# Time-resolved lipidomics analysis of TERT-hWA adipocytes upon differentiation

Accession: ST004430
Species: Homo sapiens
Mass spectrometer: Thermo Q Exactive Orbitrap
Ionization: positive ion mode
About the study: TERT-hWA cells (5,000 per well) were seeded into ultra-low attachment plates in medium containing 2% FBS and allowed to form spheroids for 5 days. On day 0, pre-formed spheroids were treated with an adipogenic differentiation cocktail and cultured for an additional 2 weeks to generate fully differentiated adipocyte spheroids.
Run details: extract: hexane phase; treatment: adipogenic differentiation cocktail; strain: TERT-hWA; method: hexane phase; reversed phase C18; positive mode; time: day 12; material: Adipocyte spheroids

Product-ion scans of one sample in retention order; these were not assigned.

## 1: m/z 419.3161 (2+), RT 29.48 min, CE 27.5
107.050 / 100; 71.086 / 39; 85.102 / 26; 149.060 / 19
149.024 / 18; 65.872 / 8; 121.065 / 4; 209.081 / 4
97.008 / 3; 167.071 / 3; 307.110 / 3; 80.949 / 2
191.071 / 2; 167.034 / 2; 363.173 / 2; 65.870 / 2
127.148 / 1; 367.170 / 1

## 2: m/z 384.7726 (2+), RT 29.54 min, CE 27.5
102.092 / 100; 384.773 / 41; 585.376 / 32; 123.117 / 22
202.108 / 11; 273.029 / 8; 586.380 / 8; 66.415 / 8
284.186 / 7; 234.178 / 7; 62.061 / 6; 81.071 / 6
66.417 / 4; 128.107 / 4; 102.128 / 4; 302.196 / 4
135.003 / 4; 80.949 / 4

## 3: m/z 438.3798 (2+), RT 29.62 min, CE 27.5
239.149 / 100; 133.086 / 95; 89.060 / 62; 80.949 / 19
177.113 / 17; 216.923 / 12; 107.967 / 11; 151.097 / 10
149.117 / 10; 158.965 / 10; 90.977 / 9; 66.416 / 8
66.418 / 8; 107.071 / 6; 195.123 / 6; 97.006 / 5
226.952 / 4; 62.983 / 3

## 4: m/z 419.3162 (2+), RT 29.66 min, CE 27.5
107.050 / 100; 71.086 / 43; 85.102 / 20; 149.024 / 19
149.060 / 18; 65.872 / 7; 65.870 / 4; 121.065 / 4
307.111 / 4; 97.007 / 3; 209.081 / 3; 191.071 / 3
127.149 / 2; 80.949 / 2; 167.034 / 2; 208.892 / 2
167.071 / 2; 107.967 / 1

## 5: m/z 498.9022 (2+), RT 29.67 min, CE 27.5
226.952 / 100; 158.964 / 60; 90.977 / 31; 89.060 / 6
105.070 / 5; 97.008 / 4; 133.086 / 4; 834.410 / 2
177.112 / 2; 398.101 / 2; 534.300 / 2; 185.367 / 2
339.798 / 2; 102.129 / 2; 145.128 / 2; 80.949 / 2
956.216 / 2; 88.416 / 2

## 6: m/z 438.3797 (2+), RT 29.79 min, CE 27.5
133.086 / 100; 239.149 / 97; 89.060 / 67; 177.113 / 24
80.949 / 17; 216.923 / 12; 149.118 / 12; 90.977 / 10
151.097 / 10; 107.967 / 9; 66.416 / 9; 66.418 / 7
158.964 / 7; 195.123 / 6; 97.006 / 4; 107.071 / 3
62.983 / 3; 226.952 / 3

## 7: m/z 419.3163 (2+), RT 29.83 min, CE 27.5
107.050 / 100; 71.086 / 45; 85.102 / 25; 149.024 / 20
149.060 / 19; 65.872 / 11; 191.071 / 3; 209.081 / 3
97.008 / 3; 121.065 / 3; 167.071 / 2; 307.110 / 2
167.034 / 2; 107.967 / 2; 127.149 / 2; 82.946 / 1
363.173 / 1; 80.949 / 1

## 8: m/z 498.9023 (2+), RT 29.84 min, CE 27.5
226.952 / 100; 158.964 / 66; 90.977 / 39; 97.006 / 7
133.086 / 6; 105.070 / 6; 89.060 / 3; 80.949 / 3
135.003 / 2; 371.163 / 2; 177.113 / 2; 145.626 / 2
953.368 / 2; 610.516 / 2; 567.827 / 2; 820.693 / 2
767.862 / 2; 257.810 / 2

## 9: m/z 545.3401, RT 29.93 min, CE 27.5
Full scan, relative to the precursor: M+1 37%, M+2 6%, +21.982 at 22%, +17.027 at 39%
363.173 / 100; 307.110 / 32; 423.230 / 27; 419.235 / 20
158.964 / 11; 90.977 / 11; 232.911 / 9; 433.215 / 9
97.007 / 7; 489.278 / 7; 251.047 / 6; 367.168 / 6
479.293 / 6; 57.071 / 5; 227.047 / 4; 226.952 / 4
178.902 / 3; 204.955 / 2

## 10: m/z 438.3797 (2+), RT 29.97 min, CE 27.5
239.149 / 100; 133.086 / 99; 89.060 / 69; 177.113 / 20
80.949 / 17; 90.977 / 13; 216.923 / 11; 158.964 / 10
66.416 / 10; 151.097 / 9; 149.118 / 9; 107.967 / 8
66.418 / 7; 97.008 / 7; 195.123 / 6; 107.071 / 5
226.952 / 4; 62.983 / 3

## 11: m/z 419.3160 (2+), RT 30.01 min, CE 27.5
107.050 / 100; 71.086 / 41; 85.102 / 27; 149.024 / 23
149.060 / 17; 65.741 / 14; 209.081 / 4; 121.065 / 3
97.006 / 3; 191.071 / 3; 307.110 / 3; 167.071 / 2
127.149 / 2; 363.172 / 2; 167.034 / 2; 80.949 / 2
419.314 / 1; 208.891 / 1

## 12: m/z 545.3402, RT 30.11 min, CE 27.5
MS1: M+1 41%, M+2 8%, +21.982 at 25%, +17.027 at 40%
363.173 / 100; 307.110 / 34; 423.230 / 29; 419.236 / 17
158.965 / 10; 232.910 / 9; 90.977 / 9; 433.214 / 9
479.293 / 7; 251.048 / 7; 226.952 / 6; 97.006 / 6
489.277 / 6; 367.167 / 5; 300.898 / 5; 97.009 / 5
57.071 / 4; 204.954 / 4

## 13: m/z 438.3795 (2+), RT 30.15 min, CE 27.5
239.149 / 100; 133.086 / 98; 89.060 / 75; 177.112 / 20
80.949 / 16; 66.417 / 15; 216.923 / 14; 151.097 / 13
90.977 / 12; 149.117 / 10; 107.967 / 9; 158.964 / 8
195.123 / 7; 97.008 / 7; 66.415 / 5; 107.071 / 4
243.942 / 4; 226.952 / 3

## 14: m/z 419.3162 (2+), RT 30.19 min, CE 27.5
107.050 / 100; 71.086 / 40; 85.102 / 27; 149.024 / 20
149.060 / 19; 65.873 / 10; 97.008 / 4; 191.071 / 4
209.081 / 4; 121.065 / 3; 80.949 / 2; 307.110 / 2
363.172 / 2; 167.034 / 2; 127.148 / 2; 167.071 / 2
206.895 / 1; 65.871 / 1

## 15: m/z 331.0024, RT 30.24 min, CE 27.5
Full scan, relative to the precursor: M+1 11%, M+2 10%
98.985 / 100; 159.042 / 28; 80.949 / 19; 176.990 / 14
178.902 / 12; 174.992 / 6; 97.006 / 4; 215.083 / 3
90.977 / 3; 116.995 / 3; 100.989 / 3; 159.021 / 3
222.882 / 3; 237.047 / 3; 275.141 / 2; 216.087 / 2
164.923 / 1; 204.954 / 1

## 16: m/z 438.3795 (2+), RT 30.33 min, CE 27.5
239.149 / 100; 133.086 / 90; 89.060 / 64; 65.657 / 32
80.949 / 18; 177.112 / 17; 216.923 / 14; 149.117 / 13
97.008 / 11; 90.977 / 10; 107.967 / 9; 151.097 / 8
195.123 / 8; 158.965 / 7; 107.071 / 6; 102.128 / 4
243.943 / 4; 226.952 / 3

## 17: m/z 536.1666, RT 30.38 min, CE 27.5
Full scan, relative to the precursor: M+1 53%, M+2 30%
299.062 / 100; 167.056 / 24; 415.038 / 20; 209.103 / 14
341.109 / 13; 344.977 / 12; 281.052 / 11; 91.058 / 11
359.029 / 11; 239.095 / 10; 216.923 / 8; 359.120 / 7
80.949 / 7; 149.045 / 7; 133.086 / 6; 97.006 / 5
90.977 / 5; 102.128 / 5

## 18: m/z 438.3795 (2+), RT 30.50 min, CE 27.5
239.149 / 100; 133.086 / 98; 89.060 / 65; 66.417 / 16
177.113 / 15; 80.949 / 14; 216.923 / 12; 149.118 / 11
151.097 / 10; 90.977 / 10; 158.964 / 9; 107.967 / 8
195.123 / 6; 97.007 / 6; 226.952 / 5; 107.071 / 5
85.102 / 4; 227.201 / 3

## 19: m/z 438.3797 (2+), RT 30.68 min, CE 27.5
239.149 / 100; 133.086 / 95; 89.060 / 64; 80.949 / 21
177.113 / 18; 65.976 / 15; 216.923 / 15; 90.977 / 9
107.967 / 9; 195.123 / 8; 149.117 / 8; 97.007 / 8
151.097 / 7; 158.964 / 7; 65.978 / 6; 226.952 / 4
107.071 / 4; 183.175 / 4

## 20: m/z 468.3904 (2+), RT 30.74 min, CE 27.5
89.060 / 100; 133.086 / 99; 283.175 / 81; 177.112 / 43
216.923 / 42; 90.977 / 36; 80.949 / 35; 66.418 / 28
158.964 / 17; 206.894 / 16; 149.117 / 13; 239.149 / 12
195.123 / 12; 82.946 / 11; 128.954 / 10; 97.008 / 8
232.911 / 8; 188.928 / 8

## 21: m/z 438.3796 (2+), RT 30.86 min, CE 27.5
133.086 / 100; 239.149 / 89; 89.060 / 68; 177.112 / 18
66.417 / 14; 80.949 / 13; 151.097 / 13; 216.924 / 11
107.967 / 10; 149.118 / 10; 90.977 / 9; 195.123 / 6
158.965 / 6; 107.071 / 4; 97.006 / 4; 226.952 / 4
243.942 / 3; 97.009 / 3

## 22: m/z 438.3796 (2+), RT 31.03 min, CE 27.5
133.086 / 100; 239.149 / 97; 89.060 / 72; 216.923 / 20
177.113 / 17; 80.949 / 16; 66.416 / 14; 158.964 / 11
195.123 / 10; 107.967 / 10; 149.118 / 10; 151.097 / 10
90.977 / 8; 107.071 / 7; 97.006 / 5; 226.952 / 4
82.946 / 3; 102.128 / 3

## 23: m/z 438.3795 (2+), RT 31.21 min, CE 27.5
133.086 / 100; 239.149 / 96; 89.060 / 76; 177.113 / 19
80.949 / 15; 216.923 / 14; 107.967 / 12; 151.097 / 12
90.977 / 10; 149.118 / 9; 66.418 / 9; 66.416 / 8
195.123 / 7; 226.952 / 7; 97.007 / 7; 107.071 / 6
98.919 / 5; 158.964 / 3

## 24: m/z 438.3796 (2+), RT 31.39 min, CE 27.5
133.086 / 100; 239.149 / 98; 89.060 / 72; 177.112 / 17
80.949 / 16; 216.923 / 15; 90.977 / 14; 151.097 / 12
149.118 / 10; 66.418 / 10; 195.123 / 9; 107.967 / 9
158.964 / 9; 66.416 / 7; 107.071 / 6; 243.942 / 5
97.006 / 4; 227.202 / 3

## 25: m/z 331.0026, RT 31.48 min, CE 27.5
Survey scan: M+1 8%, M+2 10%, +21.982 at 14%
98.985 / 100; 159.042 / 27; 80.949 / 16; 176.990 / 12
178.902 / 11; 174.992 / 7; 97.007 / 4; 215.084 / 3
222.882 / 3; 90.977 / 3; 216.087 / 3; 100.989 / 2
116.995 / 2; 159.021 / 2; 164.923 / 2; 237.047 / 2
160.045 / 1; 57.071 / 1

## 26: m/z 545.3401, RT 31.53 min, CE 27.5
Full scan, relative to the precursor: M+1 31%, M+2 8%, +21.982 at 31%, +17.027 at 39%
363.173 / 100; 307.110 / 35; 423.230 / 27; 419.236 / 20
232.910 / 15; 90.977 / 13; 66.088 / 12; 158.965 / 11
479.293 / 8; 489.280 / 7; 433.217 / 7; 251.047 / 6
367.168 / 5; 178.902 / 5; 226.952 / 5; 300.898 / 5
97.009 / 4; 66.086 / 4

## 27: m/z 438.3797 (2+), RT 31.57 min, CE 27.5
133.086 / 100; 239.149 / 87; 89.060 / 70; 177.113 / 22
90.977 / 19; 65.656 / 17; 65.658 / 17; 80.949 / 15
149.118 / 14; 216.923 / 12; 158.965 / 11; 107.967 / 11
151.097 / 8; 195.123 / 8; 107.071 / 7; 97.006 / 6
97.009 / 5; 226.952 / 5

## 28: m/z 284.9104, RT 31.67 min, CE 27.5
160.977 / 100; 222.969 / 86; 80.949 / 84; 63.000 / 77
125.000 / 66; 98.985 / 60; 90.977 / 39; 62.983 / 38
221.034 / 19; 81.011 / 19; 159.042 / 14; 186.992 / 13
185.058 / 11; 283.027 / 6; 216.923 / 4; 97.007 / 4
149.019 / 4; 217.081 / 3

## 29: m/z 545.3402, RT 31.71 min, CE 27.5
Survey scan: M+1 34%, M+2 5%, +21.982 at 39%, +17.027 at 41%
363.173 / 100; 307.110 / 34; 423.230 / 25; 419.236 / 17
232.910 / 15; 158.964 / 14; 479.294 / 11; 90.977 / 10
433.215 / 10; 489.279 / 8; 226.952 / 8; 300.898 / 8
251.048 / 7; 367.168 / 7; 97.008 / 5; 178.902 / 4
272.942 / 4; 57.071 / 3

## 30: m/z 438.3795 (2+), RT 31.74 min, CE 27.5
133.086 / 100; 239.149 / 96; 89.060 / 81; 177.112 / 19
80.949 / 17; 90.977 / 17; 149.118 / 14; 216.923 / 13
66.417 / 13; 151.097 / 9; 107.967 / 8; 158.965 / 8
195.123 / 7; 107.071 / 6; 97.007 / 6; 226.952 / 5
102.128 / 4; 98.920 / 4

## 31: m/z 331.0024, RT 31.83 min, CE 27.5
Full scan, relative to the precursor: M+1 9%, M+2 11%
98.985 / 100; 159.042 / 25; 80.949 / 18; 176.990 / 13
178.902 / 13; 174.993 / 7; 97.007 / 5; 215.083 / 4
237.047 / 3; 222.882 / 3; 159.021 / 2; 116.995 / 2
100.989 / 2; 90.977 / 2; 164.923 / 2; 57.071 / 1
252.998 / 1; 235.050 / 1

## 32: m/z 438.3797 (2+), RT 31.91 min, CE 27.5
239.149 / 100; 133.086 / 95; 89.060 / 63; 177.112 / 18
80.949 / 18; 216.923 / 16; 66.418 / 15; 90.977 / 14
149.118 / 10; 107.967 / 10; 158.965 / 10; 151.097 / 10
195.123 / 7; 107.071 / 5; 97.008 / 4; 98.919 / 4
66.416 / 4; 243.942 / 4

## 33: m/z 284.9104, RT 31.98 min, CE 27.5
160.977 / 100; 80.949 / 100; 222.969 / 95; 63.000 / 84
125.000 / 70; 98.985 / 60; 90.977 / 41; 62.983 / 37
221.034 / 19; 81.011 / 18; 185.058 / 16; 159.042 / 15
186.992 / 12; 283.027 / 7; 216.923 / 5; 148.936 / 5
149.019 / 4; 158.964 / 3

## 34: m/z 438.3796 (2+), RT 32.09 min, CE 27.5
239.149 / 100; 133.086 / 95; 89.060 / 63; 80.949 / 17
216.923 / 15; 66.417 / 14; 177.112 / 14; 90.977 / 14
107.967 / 13; 149.118 / 13; 151.097 / 11; 195.123 / 9
158.964 / 8; 107.071 / 7; 97.007 / 6; 243.942 / 4
98.919 / 3; 175.955 / 3

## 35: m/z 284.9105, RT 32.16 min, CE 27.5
160.977 / 100; 80.949 / 94; 63.000 / 85; 222.969 / 78
125.000 / 61; 98.985 / 59; 90.977 / 42; 62.983 / 40
81.011 / 21; 159.042 / 16; 221.034 / 14; 185.058 / 9
186.993 / 7; 283.027 / 6; 158.965 / 4; 216.923 / 4
109.102 / 3; 148.936 / 3

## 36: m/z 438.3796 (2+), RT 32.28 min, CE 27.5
133.086 / 100; 239.149 / 91; 89.060 / 70; 65.624 / 18
65.622 / 16; 151.097 / 14; 80.949 / 13; 177.112 / 12
216.923 / 12; 97.007 / 11; 195.123 / 11; 90.977 / 10
149.118 / 10; 107.967 / 8; 158.964 / 7; 107.071 / 5
62.982 / 4; 227.201 / 3

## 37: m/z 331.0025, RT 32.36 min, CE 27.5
98.985 / 100; 159.042 / 25; 80.949 / 20; 178.902 / 13
176.990 / 12; 174.993 / 6; 159.021 / 3; 237.047 / 3
116.995 / 3; 100.989 / 2; 222.882 / 2; 215.084 / 2
57.071 / 2; 97.007 / 2; 164.923 / 2; 275.142 / 1
141.031 / 1

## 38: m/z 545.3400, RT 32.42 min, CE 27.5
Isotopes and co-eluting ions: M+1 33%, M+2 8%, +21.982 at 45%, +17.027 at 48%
363.172 / 100; 307.110 / 32; 423.230 / 30; 419.235 / 25
158.964 / 19; 232.910 / 18; 90.977 / 16; 226.951 / 11
433.215 / 10; 251.047 / 8; 489.277 / 8; 479.292 / 7
178.902 / 6; 367.167 / 6; 300.898 / 6; 272.942 / 5
204.954 / 4; 97.006 / 3

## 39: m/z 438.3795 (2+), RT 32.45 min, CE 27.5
239.149 / 100; 133.086 / 94; 89.060 / 70; 80.949 / 19
177.113 / 18; 216.923 / 16; 90.977 / 13; 66.416 / 12
107.967 / 12; 195.123 / 10; 149.117 / 8; 151.097 / 8
158.964 / 7; 97.007 / 7; 107.071 / 5; 226.952 / 5
62.982 / 4; 243.942 / 4

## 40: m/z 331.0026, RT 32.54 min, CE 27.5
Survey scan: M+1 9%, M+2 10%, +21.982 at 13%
98.985 / 100; 159.042 / 28; 80.949 / 20; 176.990 / 14
178.902 / 12; 174.992 / 6; 65.945 / 5; 65.943 / 4
97.007 / 3; 215.084 / 3; 90.977 / 3; 237.047 / 3
116.995 / 2; 164.923 / 2; 159.021 / 2; 100.989 / 2
222.882 / 2; 216.087 / 2

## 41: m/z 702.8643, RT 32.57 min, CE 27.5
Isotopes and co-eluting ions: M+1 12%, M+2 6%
226.952 / 100; 158.964 / 20; 90.977 / 13; 362.927 / 6
294.940 / 2; 89.060 / 1; 133.086 / 1

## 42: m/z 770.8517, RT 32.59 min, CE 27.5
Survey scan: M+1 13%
226.952 / 100; 158.964 / 18; 90.977 / 12; 362.927 / 10
294.939 / 4; 430.915 / 3

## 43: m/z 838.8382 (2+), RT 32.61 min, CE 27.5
226.952 / 100; 362.927 / 49; 430.915 / 28; 158.964 / 11
294.939 / 10; 498.902 / 4; 566.890 / 3; 634.876 / 1

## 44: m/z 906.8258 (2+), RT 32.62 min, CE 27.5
226.952 / 100; 362.927 / 54; 430.915 / 40; 158.964 / 12
294.939 / 10; 498.902 / 7; 566.890 / 4; 634.877 / 2
702.865 / 2

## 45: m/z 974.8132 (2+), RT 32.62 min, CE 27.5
226.952 / 100; 362.927 / 69; 430.915 / 61; 294.939 / 13
498.902 / 13; 158.964 / 12; 566.890 / 9; 634.877 / 5
702.865 / 4; 770.852 / 2; 312.363 / 2; 838.839 / 1

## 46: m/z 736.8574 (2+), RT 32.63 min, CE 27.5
226.952 / 100; 362.927 / 36; 430.915 / 32; 158.964 / 30
498.902 / 8; 294.939 / 7; 566.890 / 4; 227.955 / 2
431.918 / 2; 363.930 / 1; 634.879 / 1

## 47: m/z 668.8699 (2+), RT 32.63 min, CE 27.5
226.952 / 100; 158.964 / 33; 362.927 / 28; 430.915 / 20
294.939 / 6; 97.007 / 4; 498.902 / 3; 133.086 / 2
227.955 / 2

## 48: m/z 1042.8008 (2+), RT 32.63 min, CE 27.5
226.952 / 100; 430.915 / 92; 362.927 / 85; 498.902 / 20
566.890 / 16; 158.964 / 15; 294.939 / 14; 634.877 / 8
702.865 / 8; 770.852 / 5; 838.839 / 3; 906.827 / 2

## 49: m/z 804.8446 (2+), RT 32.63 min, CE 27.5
226.952 / 100; 430.915 / 45; 362.927 / 42; 158.964 / 30
498.902 / 11; 566.890 / 9; 294.939 / 7; 634.878 / 4
702.863 / 2; 227.955 / 2; 363.931 / 1; 431.918 / 1

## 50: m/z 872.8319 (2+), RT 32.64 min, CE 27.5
226.952 / 100; 430.915 / 51; 362.927 / 44; 158.964 / 30
498.902 / 17; 566.890 / 15; 634.877 / 9; 294.939 / 7
702.865 / 7; 770.852 / 3; 431.918 / 2; 227.955 / 2
363.930 / 1; 567.894 / 1; 499.906 / 1

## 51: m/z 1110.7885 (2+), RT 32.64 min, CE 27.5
430.915 / 100; 226.952 / 88; 362.927 / 82; 498.902 / 26
566.890 / 19; 294.939 / 13; 158.964 / 13; 634.877 / 11
702.865 / 11; 770.852 / 7; 838.840 / 4; 906.826 / 3
974.816 / 1

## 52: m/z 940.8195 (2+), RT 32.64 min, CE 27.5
226.952 / 100; 430.915 / 59; 362.927 / 46; 158.964 / 31
498.902 / 25; 566.890 / 24; 702.864 / 15; 634.877 / 14
294.939 / 7; 770.851 / 7; 838.840 / 4; 431.918 / 2
227.955 / 1; 363.930 / 1; 703.866 / 1; 567.894 / 1

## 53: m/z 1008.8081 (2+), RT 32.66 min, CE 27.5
226.952 / 100; 430.915 / 61; 362.927 / 42; 158.964 / 33
566.890 / 27; 702.865 / 22; 498.902 / 21; 634.877 / 17
770.852 / 12; 838.840 / 7; 294.939 / 6; 906.826 / 3
431.919 / 2; 567.894 / 2; 363.931 / 1; 228.951 / 1
227.956 / 1; 499.905 / 1

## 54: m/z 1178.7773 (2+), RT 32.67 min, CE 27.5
430.915 / 100; 226.952 / 78; 362.927 / 73; 498.902 / 35
566.890 / 26; 634.877 / 16; 702.865 / 14; 294.940 / 10
770.852 / 10; 838.840 / 8; 906.826 / 6; 974.814 / 3
1042.800 / 2; 1110.786 / 2; 703.867 / 1

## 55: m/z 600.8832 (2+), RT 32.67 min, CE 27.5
226.952 / 100; 90.977 / 37; 158.964 / 35; 362.927 / 21
133.086 / 15; 89.060 / 14; 430.914 / 11; 177.113 / 7
97.007 / 6; 294.940 / 6; 105.071 / 3; 824.188 / 3
660.978 / 3; 135.003 / 3; 270.978 / 3; 654.140 / 3
1197.525 / 2; 265.074 / 2

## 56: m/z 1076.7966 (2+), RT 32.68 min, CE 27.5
226.952 / 100; 430.915 / 54; 362.927 / 36; 566.890 / 29
158.964 / 26; 702.865 / 23; 498.902 / 21; 634.877 / 20
770.853 / 19; 838.839 / 11; 906.826 / 7; 294.939 / 7
974.819 / 3; 430.884 / 2; 362.949 / 2; 430.945 / 2
227.955 / 2; 703.865 / 1

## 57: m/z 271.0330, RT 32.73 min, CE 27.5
135.003 / 100; 66.083 / 32; 159.021 / 20; 171.063 / 7
57.071 / 7; 66.081 / 6; 97.006 / 5; 73.029 / 4
83.086 / 3; 95.086 / 3; 88.885 / 3; 219.078 / 3
72.099 / 3; 96.871 / 3; 111.912 / 3; 57.941 / 2

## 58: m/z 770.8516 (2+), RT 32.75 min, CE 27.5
226.952 / 100; 362.927 / 28; 158.964 / 12; 430.915 / 11
294.939 / 7; 498.903 / 2; 566.890 / 1

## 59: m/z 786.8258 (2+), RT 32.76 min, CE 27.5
242.926 / 100; 226.952 / 45; 378.901 / 21; 362.927 / 13
174.938 / 12; 310.913 / 8; 430.915 / 6; 158.964 / 5
446.891 / 4; 122.925 / 3; 314.719 / 2; 464.549 / 2
1121.792 / 2; 159.851 / 2; 314.823 / 2; 892.323 / 2
274.328 / 2; 395.340 / 2

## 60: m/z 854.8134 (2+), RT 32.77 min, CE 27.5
242.926 / 100; 226.952 / 45; 378.901 / 39; 362.927 / 25
446.889 / 22; 430.915 / 18; 310.913 / 15; 174.938 / 6
158.964 / 5; 294.940 / 5; 228.846 / 5; 514.880 / 3
1285.681 / 3; 258.900 / 3; 411.388 / 3; 566.892 / 2
695.554 / 2; 1117.454 / 2

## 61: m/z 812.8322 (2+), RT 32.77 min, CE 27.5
226.952 / 100; 430.915 / 52; 242.926 / 45; 362.927 / 44
158.964 / 28; 378.901 / 19; 446.889 / 16; 174.939 / 13
498.903 / 12; 566.890 / 9; 294.940 / 8; 634.878 / 7
1406.758 / 5; 702.871 / 5; 964.540 / 4; 198.193 / 4
735.980 / 4; 696.575 / 4

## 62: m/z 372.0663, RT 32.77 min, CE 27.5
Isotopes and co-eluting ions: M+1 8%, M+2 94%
103.040 / 100; 97.006 / 88; 97.009 / 74; 98.985 / 74
87.045 / 51; 174.992 / 37; 327.080 / 37; 166.096 / 36
147.066 / 35; 135.931 / 34; 303.878 / 33; 347.237 / 33
59.980 / 32; 229.896 / 32; 279.145 / 31; 144.119 / 31
206.958 / 30; 61.986 / 30

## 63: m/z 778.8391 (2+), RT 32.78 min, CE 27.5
226.952 / 100; 242.926 / 51; 430.915 / 46; 362.927 / 43
158.964 / 32; 174.938 / 13; 378.901 / 13; 446.891 / 12
498.902 / 11; 566.890 / 10; 294.940 / 8; 234.894 / 7
1421.007 / 6; 438.868 / 6; 302.892 / 5; 457.550 / 5
1408.403 / 5; 370.877 / 5

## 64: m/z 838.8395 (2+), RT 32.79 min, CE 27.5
226.952 / 100; 362.927 / 50; 430.915 / 26; 294.939 / 11
158.964 / 9; 498.902 / 4; 566.889 / 2; 634.877 / 1

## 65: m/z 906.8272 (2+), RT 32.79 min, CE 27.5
226.952 / 100; 362.927 / 55; 430.915 / 39; 294.939 / 10
158.964 / 9; 498.902 / 5; 566.890 / 5; 634.878 / 3
702.867 / 2

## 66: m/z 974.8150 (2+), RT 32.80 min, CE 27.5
226.952 / 100; 362.927 / 72; 430.915 / 59; 158.964 / 12
294.939 / 11; 498.902 / 11; 566.890 / 7; 634.878 / 4
702.866 / 3; 229.028 / 2; 430.945 / 2; 838.833 / 2
770.852 / 2; 430.884 / 1; 618.837 / 1

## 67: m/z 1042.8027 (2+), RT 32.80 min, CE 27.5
226.952 / 100; 362.927 / 88; 430.915 / 86; 498.902 / 18
158.964 / 12; 294.939 / 12; 566.890 / 12; 634.878 / 8
702.862 / 7; 770.852 / 3; 430.946 / 2; 838.841 / 2
430.884 / 1; 974.821 / 1; 839.843 / 1; 1194.937 / 1
430.893 / 1; 1212.584 / 1

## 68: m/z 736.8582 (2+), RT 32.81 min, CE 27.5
226.952 / 100; 362.927 / 35; 430.914 / 31; 158.964 / 30
498.902 / 7; 294.940 / 5; 228.881 / 5; 566.889 / 4
1351.059 / 3; 1210.709 / 2; 363.930 / 2; 815.310 / 2
723.271 / 2; 904.024 / 2; 352.119 / 2; 1034.274 / 2
231.387 / 2; 510.815 / 2

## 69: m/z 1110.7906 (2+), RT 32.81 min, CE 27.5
430.915 / 100; 362.927 / 85; 226.952 / 75; 498.902 / 26
566.890 / 18; 294.939 / 13; 158.964 / 10; 634.879 / 7
702.866 / 6; 770.852 / 4; 838.843 / 4; 228.961 / 2
2111.364 / 2; 771.528 / 2; 348.189 / 1; 468.658 / 1
947.916 / 1; 265.738 / 1

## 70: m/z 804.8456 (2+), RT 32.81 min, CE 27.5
226.952 / 100; 430.914 / 49; 362.927 / 46; 158.964 / 38
566.890 / 12; 498.904 / 10; 294.939 / 6; 228.879 / 5
634.876 / 4; 430.942 / 4; 464.920 / 3; 1190.395 / 3
204.921 / 3; 1511.301 / 3; 466.918 / 3; 196.601 / 2
1161.867 / 2; 679.092 / 2

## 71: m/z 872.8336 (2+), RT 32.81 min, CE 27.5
226.952 / 100; 430.915 / 47; 362.927 / 39; 158.964 / 33
498.903 / 17; 566.892 / 8; 634.878 / 8; 702.864 / 7
294.940 / 5; 242.926 / 5; 228.851 / 4; 1428.089 / 4
693.203 / 3; 1438.894 / 3; 992.792 / 3; 228.842 / 3
200.601 / 3; 197.180 / 2

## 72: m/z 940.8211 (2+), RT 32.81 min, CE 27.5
226.952 / 100; 430.914 / 52; 362.926 / 48; 158.964 / 39
566.891 / 27; 498.903 / 22; 702.865 / 16; 634.879 / 15
838.838 / 5; 1724.182 / 5; 1619.197 / 4; 242.927 / 4
535.409 / 4; 736.103 / 4; 783.910 / 4; 191.535 / 4
464.919 / 4; 506.069 / 3

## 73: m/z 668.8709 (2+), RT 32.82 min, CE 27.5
226.952 / 100; 97.007 / 40; 158.964 / 32; 362.927 / 31
430.913 / 14; 229.050 / 12; 1038.387 / 7; 692.131 / 6
293.171 / 6; 201.104 / 6; 1006.199 / 6; 402.026 / 6
748.960 / 6; 1131.963 / 6; 233.301 / 6; 1061.108 / 5
253.676 / 5; 1005.260 / 5

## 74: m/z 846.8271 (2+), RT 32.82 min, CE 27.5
226.952 / 100; 242.926 / 53; 430.915 / 43; 158.964 / 30
362.927 / 30; 446.890 / 21; 498.902 / 20; 174.938 / 15
566.893 / 12; 378.902 / 12; 234.894 / 8; 380.208 / 8
1347.802 / 7; 302.892 / 7; 522.206 / 7; 486.038 / 7
202.811 / 7; 632.499 / 6
